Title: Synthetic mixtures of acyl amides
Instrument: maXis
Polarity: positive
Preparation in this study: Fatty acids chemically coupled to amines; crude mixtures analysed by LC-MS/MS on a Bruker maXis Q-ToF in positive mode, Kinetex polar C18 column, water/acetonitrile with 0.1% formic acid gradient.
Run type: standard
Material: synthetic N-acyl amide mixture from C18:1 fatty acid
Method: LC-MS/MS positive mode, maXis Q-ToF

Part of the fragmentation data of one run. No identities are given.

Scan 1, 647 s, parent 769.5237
122.0270:61 / 177.9986:31 / 241.0306:76 / 263.2370:21 / 334.2730:26 / 384.2582:47 /
386.2724:57 / 387.2727:14 / 505.2771:100 / 506.2800:32

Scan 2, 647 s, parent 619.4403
123.0419:3 / 195.1018:2 / 253.1043:2 / 311.1510:2 / 329.1558:2 / 477.9887:2 /
540.0062:3 / 617.3332:2 / 617.4250:4 / 619.4382:100

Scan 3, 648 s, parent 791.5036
374.2666:7 / 375.2702:3 / 406.2370:2 / 408.2524:2 / 440.2261:13 / 441.2284:2 /
527.2587:15 / 528.2609:5 / 529.2617:2 / 791.5034:100

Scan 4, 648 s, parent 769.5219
122.0263:56 / 153.9991:13 / 177.9986:24 / 241.0304:71 / 245.2260:12 / 334.2742:29 /
384.2556:40 / 386.2717:43 / 505.2765:100 / 506.2806:26

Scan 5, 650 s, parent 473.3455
123.0412:5 / 139.0694:2 / 181.0849:2 / 188.0751:2 / 197.0802:4 / 209.0779:4 /
223.0966:2 / 237.1097:2 / 471.3286:6 / 473.3448:100

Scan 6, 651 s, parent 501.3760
121.0603:2 / 123.0423:6 / 137.0544:2 / 181.0838:2 / 209.0759:2 / 235.1319:2 /
237.1118:4 / 295.1552:2 / 499.3513:2 / 501.3756:100

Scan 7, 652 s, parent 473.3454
123.0397:4 / 181.0850:2 / 182.1134:2 / 209.0746:3 / 211.0920:2 / 267.1207:3 /
305.1568:2 / 471.2159:2 / 471.3365:3 / 473.3466:100

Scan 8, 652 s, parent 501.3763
137.0564:3 / 179.0686:2 / 181.0849:3 / 197.0830:2 / 209.0801:3 / 235.1301:3 /
237.1065:2 / 295.1488:2 / 499.3684:2 / 501.3760:100

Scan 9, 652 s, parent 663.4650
123.0403:3 / 137.0581:3 / 181.0821:3 / 209.0796:3 / 329.1552:3 / 385.1785:3 /
660.5422:3 / 661.3445:2 / 661.4503:5 / 663.4669:100

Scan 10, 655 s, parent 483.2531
121.0617:42 / 123.0411:100 / 137.0580:37 / 179.0677:41 / 181.0846:45 / 197.0796:38 /
235.1289:44 / 295.1505:45 / 481.2433:37 / 481.4225:72

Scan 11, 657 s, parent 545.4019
123.0407:2 / 193.0849:2 / 195.0983:4 / 197.0762:3 / 209.0803:3 / 311.1504:2 /
329.1646:2 / 543.3827:3 / 543.4409:3 / 545.4014:100

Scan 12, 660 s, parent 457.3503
121.0637:2 / 123.0422:9 / 137.0586:4 / 193.0826:2 / 197.0774:4 / 255.1234:3 /
267.1211:3 / 455.2240:2 / 455.3378:2 / 457.3501:100

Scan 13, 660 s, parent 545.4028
123.0431:4 / 181.0817:2 / 193.0796:2 / 197.0810:2 / 209.0781:2 / 223.0923:2 /
487.3706:2 / 487.4060:2 / 543.3963:3 / 545.4029:100

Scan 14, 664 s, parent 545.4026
123.0433:5 / 181.0835:4 / 195.0984:3 / 209.0811:3 / 237.1071:3 / 305.1365:2 /
307.1538:2 / 543.3969:3 / 543.4332:2 / 545.4021:100

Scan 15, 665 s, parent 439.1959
121.0610:75 / 123.0401:100 / 137.0580:65 / 181.0853:62 / 193.0831:70 / 197.0777:49 /
209.0769:70 / 237.1113:64 / 253.1030:51 / 437.2329:61

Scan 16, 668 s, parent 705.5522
123.0417:2 / 137.0573:1 / 165.0530:1 / 181.0840:1 / 195.0993:1 / 237.1089:1 /
323.1487:1 / 703.4784:1 / 703.5299:1 / 705.5519:100

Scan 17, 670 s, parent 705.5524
123.0422:2 / 137.0568:1 / 181.0838:1 / 197.0771:1 / 237.1070:1 / 307.1468:1 /
329.1593:1 / 367.1685:1 / 703.4033:1 / 705.5525:100

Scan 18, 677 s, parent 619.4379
123.0414:3 / 193.0827:2 / 195.0975:1 / 209.0822:2 / 263.1315:2 / 616.4934:1 /
617.3615:3 / 617.4259:3 / 617.4857:2 / 619.4384:100

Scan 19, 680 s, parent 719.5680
123.0410:1 / 137.0564:1 / 181.0857:1 / 209.0780:1 / 225.0755:1 / 253.1001:1 /
329.1556:1 / 717.4784:1 / 717.5596:1 / 719.5679:100

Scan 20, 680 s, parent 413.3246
124.0446:3 / 179.1068:3 / 193.0858:3 / 197.0776:2 / 209.0786:8 / 223.0943:6 /
281.1054:2 / 295.1543:2 / 411.1925:2 / 413.3244:100

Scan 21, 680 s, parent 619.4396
123.0417:2 / 177.0897:1 / 193.0815:1 / 197.0744:2 / 251.1281:1 / 309.1694:1 /
329.1570:2 / 617.3293:2 / 617.4349:4 / 619.4404:100

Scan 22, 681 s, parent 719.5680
123.0426:2 / 197.0771:1 / 209.0787:1 / 211.0951:1 / 255.1189:1 / 267.1210:1 /
329.1525:1 / 716.5773:1 / 717.5496:1 / 719.5682:100

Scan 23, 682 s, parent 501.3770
121.0624:2 / 123.0410:5 / 179.0673:2 / 181.0833:3 / 195.1009:2 / 197.0782:2 /
237.1143:2 / 499.2525:3 / 499.2943:3 / 501.3778:100

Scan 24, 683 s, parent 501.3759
123.0420:5 / 137.0586:3 / 181.0836:3 / 195.0981:4 / 197.0817:2 / 209.0805:3 /
237.1097:2 / 311.1440:2 / 499.3659:3 / 501.3766:100

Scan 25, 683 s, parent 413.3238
121.0625:7 / 123.0420:4 / 137.0596:4 / 179.0656:3 / 181.0828:3 / 183.0588:2 /
209.0776:11 / 223.0927:10 / 411.1836:3 / 413.3244:100

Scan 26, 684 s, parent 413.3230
123.0403:9 / 163.0736:2 / 177.0855:3 / 181.0824:3 / 183.0626:3 / 209.0790:8 /
223.0925:5 / 237.1089:3 / 255.1177:3 / 413.3230:100

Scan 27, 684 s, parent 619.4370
123.0423:2 / 181.0814:2 / 209.0783:2 / 323.1472:2 / 329.1554:3 / 617.3451:2 /
617.4244:3 / 617.4841:2 / 617.5159:2 / 619.4375:100

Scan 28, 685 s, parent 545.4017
123.0416:2 / 191.0696:2 / 193.0825:2 / 209.0782:5 / 223.0960:2 / 237.1093:2 /
487.3764:2 / 543.3763:2 / 543.4249:2 / 545.4008:100

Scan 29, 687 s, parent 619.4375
123.0412:3 / 197.0797:2 / 205.0825:2 / 221.1166:2 / 237.1086:2 / 251.1250:3 /
255.1216:2 / 313.1618:2 / 617.4266:3 / 619.4379:100

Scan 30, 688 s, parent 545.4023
123.0420:4 / 193.0845:1 / 195.0987:2 / 209.0777:3 / 211.0912:1 / 267.1189:1 /
271.1209:2 / 431.3525:2 / 543.4050:2 / 545.4027:100
